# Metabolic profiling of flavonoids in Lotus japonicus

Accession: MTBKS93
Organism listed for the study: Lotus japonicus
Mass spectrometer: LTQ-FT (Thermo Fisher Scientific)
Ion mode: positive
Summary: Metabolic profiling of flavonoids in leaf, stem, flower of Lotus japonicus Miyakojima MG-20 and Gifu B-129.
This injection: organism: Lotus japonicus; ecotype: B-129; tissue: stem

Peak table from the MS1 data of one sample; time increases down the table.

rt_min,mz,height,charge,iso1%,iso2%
0.33,294.265,1.2e6,-,-,-
0.33,266.234,2.9e5,1,13,-
0.48,294.265,1.2e6,1,15,-
0.48,252.218,2.0e5,1,12,-
0.50,271.189,3.8e5,-,-,-
0.50,266.234,2.8e5,-,-,-
0.63,271.189,3.7e5,-,-,-
0.86,294.265,1.1e6,-,-,-
0.86,271.189,3.6e5,-,-,-
0.89,252.218,2.0e5,-,-,-
0.91,266.234,2.9e5,1,14,-
0.92,271.189,3.4e5,-,-,-
1.14,271.189,3.3e5,-,-,-
1.16,295.268,1.6e5,-,-,-
1.22,252.218,1.9e5,-,-,-
1.25,266.234,2.7e5,1,14,-
1.33,271.189,3.0e5,-,-,-
1.76,266.234,2.6e5,-,-,-
1.87,271.189,2.6e5,1,13,-
1.99,294.265,8.7e5,1,16,-
2.05,271.189,2.4e5,-,-,-
2.08,294.265,8.7e5,-,-,-
2.12,266.234,2.1e5,-,-,-
2.60,266.234,1.8e5,1,13,-
2.65,294.265,7.3e5,1,15,-
2.97,271.189,1.9e5,-,-,-
3.13,266.234,1.8e5,-,-,-
3.38,266.234,1.6e5,-,-,-
3.52,266.234,1.5e5,-,-,-
3.58,271.189,1.8e5,-,-,-
3.68,266.234,1.6e5,-,-,-
3.77,271.189,1.6e5,-,-,-
3.85,266.234,1.5e5,-,-,-
3.94,271.189,1.7e5,-,-,-
4.14,266.234,1.6e5,1,13,-
4.27,266.234,1.5e5,-,-,-
4.76,294.265,5.8e5,1,15,1
4.83,280.994,3.2e5,-,-,-
4.89,280.994,3.7e5,-,-,-
4.94,294.265,4.3e5,-,-,-
4.99,333.160,1.5e5,1,18,-
5.02,280.994,5.3e5,1,7,13
5.03,265.017,2.5e5,1,28,-
5.03,296.972,1.6e5,1,8,-
5.06,480.986,2.0e5,-,-,-
5.06,478.989,1.6e5,-,-,-
5.26,280.994,2.4e5,-,-,-
5.32,265.017,2.1e5,1,11,30
5.34,280.994,3.7e5,1,13,15
5.35,294.265,2.8e5,1,16,-
5.46,271.189,8.2e5,-,-,-
5.54,287.163,6.5e5,-,-,-
5.61,287.163,7.0e5,1,15,7
5.66,271.189,4.6e5,1,15,-
5.69,273.138,1.9e5,-,-,-
5.80,273.138,2.0e5,1,15,-
5.81,287.163,7.4e5,-,-,-
5.86,271.189,2.8e5,-,-,-
6.06,373.093,1.5e5,1,10,-
6.09,396.261,2.8e5,1,19,-
6.09,294.265,1.8e5,-,-,-
6.10,490.179,1.9e5,1,18,2
6.17,504.195,5.0e5,1,19,2
6.17,389.167,1.6e5,1,14,-
6.18,564.217,3.1e5,1,20,2
6.18,352.271,2.6e5,1,15,-
6.21,417.162,2.8e5,1,14,-
6.21,455.118,2.1e5,1,15,6
6.25,325.114,5.6e5,1,12,2
6.32,294.265,4.1e5,1,16,2
6.32,301.188,2.0e5,1,12,-
6.34,705.189,1.6e5,1,24,8
6.42,294.265,4.5e5,1,16,2
6.45,374.167,2.2e5,1,14,-
6.45,395.097,2.2e5,1,13,8
6.51,307.044,1.5e5,1,11,10
6.59,381.081,4.5e5,1,13,2
6.59,364.271,1.9e5,1,17,-
6.60,360.151,6.7e5,-,-,-
6.60,458.189,3.6e5,1,17,-
6.60,723.200,2.6e5,1,23,8
6.62,1044.391,1.6e5,1,38,-
6.67,325.114,7.2e5,1,12,2
6.67,685.244,1.7e5,1,28,7
6.67,388.183,1.6e5,1,16,-
6.68,343.125,2.3e5,1,12,-
6.73,294.265,3.5e5,-,-,-
6.74,702.270,3.1e5,-,-,-
6.78,707.226,3.4e5,-,-,-
6.79,294.265,4.7e5,1,15,1
6.79,365.107,2.3e5,1,12,-
6.81,547.237,2.2e5,1,20,-
6.84,294.265,4.5e5,-,-,-
6.84,322.151,1.8e5,1,19,-
6.90,255.099,1.9e5,1,10,-
6.93,305.135,1.0e6,1,11,-
7.06,609.284,1.7e5,1,35,-
7.12,443.139,3.8e5,1,15,-
7.17,664.121,1.5e5,1,25,-
7.20,662.218,3.6e5,1,23,5
7.20,645.191,3.2e5,1,24,-
7.20,683.148,2.9e5,1,23,-
7.20,666.228,1.9e5,1,28,-
7.20,627.181,1.7e5,1,21,-
7.22,340.125,6.3e5,1,12,-
7.22,667.173,4.3e5,1,25,5
7.22,361.055,2.4e5,1,12,6
7.23,294.265,3.7e5,1,16,-
7.23,345.081,1.9e5,1,12,-
7.31,294.265,3.9e5,1,15,-
7.43,366.286,2.2e5,1,19,-
7.61,294.265,4.2e5,1,17,-
7.86,294.265,5.3e5,-,-,-
9.14,266.234,1.5e5,-,-,-
9.53,271.189,1.6e5,-,-,-
9.65,266.234,1.5e5,1,14,-
9.69,271.189,1.5e5,-,-,-
10.08,294.265,3.9e5,1,16,-
10.15,455.263,1.9e5,1,22,-
10.47,271.189,1.6e5,-,-,-
10.49,294.265,3.6e5,-,-,-
10.64,266.234,1.6e5,1,14,-
10.83,407.045,1.8e5,1,12,-
11.05,266.234,1.5e5,-,-,-
11.13,294.265,3.4e5,1,3,-
11.20,266.234,1.7e5,-,-,-
11.30,294.265,3.6e5,1,15,-
11.55,407.045,1.9e5,1,12,3
11.66,294.265,3.3e5,1,15,-
11.71,266.234,1.6e5,-,-,-
12.05,266.234,1.6e5,-,-,-
12.21,266.234,1.6e5,-,-,-
12.34,271.189,1.7e5,-,-,-
12.50,294.265,3.2e5,-,-,-
12.59,294.265,3.1e5,-,-,-
12.65,317.097,2.4e5,-,-,-
12.66,266.234,1.5e5,-,-,-
12.71,271.189,1.6e5,-,-,-
12.79,317.097,3.4e5,1,9,-
12.84,322.108,2.3e6,1,11,4
12.84,643.209,1.7e5,1,22,9
12.85,469.162,6.1e5,1,16,4
12.88,317.097,5.5e5,1,11,2
12.88,295.115,1.9e5,1,11,-
12.91,279.156,1.5e5,1,10,-
12.99,266.234,1.6e5,1,15,-
13.03,294.265,2.9e5,-,-,-
13.03,271.189,1.6e5,-,-,-
13.15,380.302,3.9e5,1,21,2
13.18,496.126,1.6e5,1,18,6
13.33,294.265,1.7e5,-,-,-
13.61,392.132,1.7e5,1,14,-
13.63,397.087,2.5e5,1,14,2
13.71,294.265,2.7e5,1,14,-
13.71,266.234,1.6e5,1,15,-
13.79,266.234,1.7e5,1,13,-
13.82,294.265,3.0e5,-,-,-
13.89,380.302,2.2e5,1,17,2
13.89,271.189,1.7e5,-,-,-
13.93,266.234,1.6e5,-,-,-
14.06,294.265,3.1e5,1,15,-
14.09,271.189,2.1e5,-,-,-
14.14,434.204,6.2e5,1,20,1
14.43,266.234,1.9e5,-,-,-
14.51,268.105,2.8e6,1,8,1
14.63,266.234,1.9e5,1,15,-
14.90,266.234,2.1e5,-,-,-
15.03,294.265,3.3e5,-,-,-
15.09,266.234,2.2e5,-,-,-
15.16,294.265,3.2e5,-,-,-
15.20,447.161,1.8e5,2,33,-
15.28,321.100,2.5e6,2,21,-
15.28,641.193,1.2e6,1,24,9
15.28,322.098,1.9e5,2,25,-
15.37,383.146,2.7e5,1,17,-
15.41,271.189,2.1e5,-,-,-
15.42,294.265,3.4e5,1,15,-
15.45,266.234,2.0e5,-,-,-
15.53,266.234,2.1e5,-,-,-
15.55,284.161,3.9e5,1,13,-
15.68,294.265,3.7e5,1,16,2
15.74,271.189,2.4e5,1,12,-
15.87,294.265,3.6e5,-,-,-
15.90,405.253,2.1e5,1,21,34
15.98,336.312,2.1e5,1,20,-
16.43,271.189,2.4e5,-,-,-
16.54,266.234,2.0e5,1,16,-
16.57,270.096,1.7e5,1,10,-
16.57,495.221,1.6e5,1,23,-
16.60,266.234,2.0e5,-,-,-
16.70,266.234,2.0e5,-,-,-
16.71,271.189,2.4e5,-,-,-
16.81,294.265,4.0e5,-,-,-
16.89,336.312,1.1e6,1,17,1
16.89,469.356,1.8e5,1,31,-
16.92,294.265,4.3e5,1,16,1
17.02,360.178,3.8e5,1,15,1
17.02,266.234,1.6e5,-,-,-
17.12,271.189,2.3e5,1,1,-
17.16,266.234,2.1e5,1,13,-
17.22,271.189,2.5e5,-,-,-
17.24,294.265,4.1e5,-,-,-
17.29,271.189,2.5e5,-,-,-
17.29,374.110,1.5e5,1,17,3
17.42,271.189,2.5e5,-,-,-
17.43,266.233,2.2e5,1,14,-
17.54,271.189,2.6e5,-,-,-
17.88,271.189,2.7e5,-,-,-
17.96,271.189,2.7e5,-,-,-
17.99,266.234,2.0e5,-,-,-
17.99,279.156,1.5e5,1,12,-
18.12,294.265,3.7e5,-,-,-
18.17,266.234,2.0e5,-,-,-
18.28,417.152,1.8e5,1,18,-
18.47,271.189,2.6e5,-,-,-
18.61,266.234,2.0e5,1,14,-
18.68,439.194,2.4e5,1,16,3
18.72,271.189,2.7e5,1,1,-
18.99,277.140,1.2e6,1,15,-
18.99,282.096,7.1e5,-,-,-
19.01,260.114,5.8e5,-,-,-
19.05,266.234,2.2e5,1,14,-
19.08,519.221,2.2e6,1,24,2
19.08,277.140,1.7e6,1,11,1
19.08,541.203,1.4e6,1,24,2
19.08,536.248,1.0e6,1,22,1
19.08,667.749,3.3e5,2,68,-
19.08,550.179,1.6e5,2,47,-
19.09,282.096,9.5e5,1,10,-
19.09,260.114,6.6e5,1,9,-
19.09,538.195,2.3e5,2,46,-
19.09,266.234,2.1e5,1,15,-
19.09,797.304,1.8e5,2,71,-
19.19,271.189,2.2e5,-,-,-
19.23,294.265,4.0e5,-,-,-
19.47,294.265,4.3e5,1,15,-
19.47,271.189,2.9e5,1,13,-
19.58,266.234,2.2e5,-,-,-
19.59,277.140,1.1e6,1,16,-
19.64,675.736,2.2e5,1,33,-
19.64,805.290,1.5e5,2,64,-
19.65,282.096,1.5e6,1,10,-
19.65,667.749,4.4e5,2,65,-
19.67,519.210,4.2e5,1,14,-
19.67,550.179,3.8e5,1,8,-
19.67,797.806,2.4e5,-,-,-
19.67,519.204,1.8e5,1,32,-
19.69,541.203,2.1e6,-,-,-
19.69,538.697,4.4e5,1,8,-
19.70,277.141,2.8e6,-,-,-
19.71,536.248,1.8e6,1,23,-
19.74,519.221,1.2e7,1,23,3
19.74,260.114,2.6e6,1,10,1
19.74,538.195,9.1e5,-,-,-
19.74,259.611,5.0e5,-,-,-
19.74,278.144,2.9e5,-,-,-
19.74,422.168,2.6e5,1,17,-
19.76,546.182,3.5e5,2,50,-
19.76,259.612,3.3e5,-,-,-
19.76,305.172,3.2e5,1,13,-
19.80,797.304,3.3e5,-,-,-
19.80,550.681,1.8e5,-,-,-
19.82,551.177,2.1e5,-,-,-
19.83,679.733,2.4e5,1,53,-
19.85,542.207,4.7e5,1,11,-
19.85,278.144,2.9e5,1,7,-
19.87,294.265,1.9e5,-,-,-
19.89,266.234,1.8e5,-,-,-
19.91,271.189,1.9e5,-,-,-
19.94,294.265,3.5e5,-,-,-
19.97,266.234,2.3e5,1,14,-
20.25,266.234,2.0e5,-,-,-
21.00,266.234,2.1e5,-,-,-
21.06,294.265,4.0e5,-,-,-
21.32,271.189,3.5e5,-,-,-
21.40,266.234,2.0e5,1,14,-
21.49,271.189,2.7e5,1,14,-
21.51,261.132,2.6e5,-,-,-
21.54,256.176,1.9e5,-,-,-
21.57,284.208,5.4e5,1,11,1
21.63,266.234,2.0e5,-,-,-
21.82,271.189,2.8e5,1,15,-
21.91,266.234,2.2e5,1,14,-
21.98,271.189,3.0e5,-,-,-
22.17,370.296,1.2e6,1,21,2
22.17,360.239,3.7e5,1,18,2
22.17,328.249,3.5e5,1,18,2
22.23,271.189,2.3e5,-,-,-
22.33,271.189,2.6e5,1,12,-
22.37,266.234,1.8e5,-,-,-
22.50,271.189,3.2e5,1,13,-
22.58,271.189,3.0e5,1,14,-
22.62,266.234,2.6e5,1,13,-
22.69,686.272,1.6e5,-,-,-
22.72,672.789,8.7e5,2,59,-
22.72,680.775,3.2e5,2,62,-
22.73,284.112,1.5e6,1,10,1
22.73,545.235,1.1e6,1,24,3
22.73,803.351,6.1e5,2,69,-
22.73,542.227,5.4e5,2,47,-
22.73,550.213,3.8e5,2,45,-
22.76,279.156,1.8e6,1,11,1
22.76,540.280,8.2e5,1,20,2
22.76,424.184,5.5e5,1,15,-
22.76,554.210,4.6e5,2,44,-
22.76,684.772,4.1e5,2,61,-
22.76,933.915,2.6e5,2,81,-
22.76,815.335,2.0e5,2,60,-
22.76,686.771,1.6e5,2,61,-
22.78,523.252,9.3e6,1,25,3
22.78,262.130,7.3e5,1,10,-
22.78,261.627,4.3e5,-,-,-
22.78,261.628,3.0e5,-,-,-
22.85,609.284,3.4e5,-,-,-
22.90,644.221,2.1e5,1,25,-
22.90,743.206,2.0e5,1,34,-
22.91,378.141,3.8e5,1,13,-
22.91,383.097,3.7e5,1,14,-
22.91,294.265,3.3e5,1,13,-
22.91,266.234,2.5e5,1,15,-
22.96,266.234,2.4e5,-,-,-
22.97,271.189,3.4e5,-,-,-
23.01,294.265,4.0e5,1,16,-
23.10,474.175,6.4e5,1,20,-
23.53,271.189,3.8e5,1,13,-
23.56,266.234,2.3e5,-,-,-
23.59,409.245,1.7e5,1,18,-
23.89,266.234,2.1e5,-,-,-
24.06,328.234,7.4e5,1,14,1
24.06,300.203,5.8e5,-,-,-
24.06,305.158,4.9e5,1,12,2
24.06,283.176,2.2e5,-,-,-
24.11,283.176,2.0e5,1,14,-
24.22,266.234,1.9e5,-,-,-
24.34,294.265,3.4e5,-,-,-
24.39,483.209,3.4e5,1,22,2
24.44,266.234,2.2e5,-,-,-
24.52,271.189,3.6e5,-,-,-
24.52,294.265,3.5e5,1,16,-
24.53,465.105,1.6e5,1,21,-
24.63,409.189,1.6e6,1,23,2
24.63,453.298,7.9e5,1,25,3
24.63,411.251,2.8e5,1,20,-
24.72,623.212,1.4e6,1,29,5
24.78,593.201,3.5e5,1,29,4
24.80,448.196,1.9e5,1,22,-
24.81,651.244,2.7e5,1,29,4
24.86,266.234,2.0e5,-,-,-
24.89,611.163,8.3e5,1,30,5
24.97,266.234,2.1e5,-,-,-
25.00,294.265,3.7e5,-,-,-
25.17,266.234,2.1e5,-,-,-
25.19,271.189,4.2e5,-,-,-
25.28,294.265,3.7e5,-,-,-
25.44,271.189,3.2e5,-,-,-
25.47,266.234,2.5e5,-,-,-
25.50,271.189,3.5e5,-,-,-
25.83,266.234,2.3e5,-,-,-
25.86,294.265,3.8e5,-,-,-
25.94,271.189,4.3e5,-,-,-
26.10,327.203,1.5e5,1,15,-
26.14,344.229,9.5e5,1,15,2
26.14,327.203,1.6e5,1,15,-
26.16,349.185,5.1e5,1,17,-
26.16,372.261,5.0e5,1,17,-
26.27,271.189,4.4e5,-,-,-
26.36,294.265,3.1e5,-,-,-
26.36,897.214,2.1e5,1,48,15
26.39,449.109,7.5e6,1,22,2
26.39,915.224,3.4e5,1,43,-
26.42,565.179,1.5e5,1,22,-
26.48,271.189,5.0e5,-,-,-
26.48,294.265,2.9e5,1,16,-
26.49,266.234,1.8e5,-,-,-
26.65,266.234,1.9e5,-,-,-
26.68,294.265,3.2e5,-,-,-
26.77,266.234,2.3e5,-,-,-
26.80,294.265,3.4e5,-,-,-
26.82,399.167,9.7e5,1,20,1
26.82,434.204,4.5e5,1,20,-
26.83,865.282,3.8e5,1,40,11
26.83,439.159,3.6e5,1,19,-
26.86,449.101,1.5e5,-,-,-
26.94,294.265,3.2e5,-,-,-
27.00,449.101,1.8e5,-,-,-
27.05,271.189,4.9e5,1,14,-
27.06,294.265,3.1e5,-,-,-
27.08,741.228,1.9e5,1,34,9
27.28,433.135,3.9e6,1,19,2
27.28,455.118,6.5e5,1,18,1
27.28,887.249,3.6e5,1,39,10
27.28,865.267,1.9e5,1,40,13
27.37,294.265,3.7e5,-,-,-
27.42,346.115,1.3e6,1,15,2
27.42,368.097,4.2e5,1,14,-
27.42,708.250,2.9e5,1,25,7
27.42,691.223,2.8e5,1,29,5
27.42,713.205,2.7e5,1,31,6
27.43,363.141,6.5e5,1,14,-
27.56,294.265,3.7e5,1,15,-
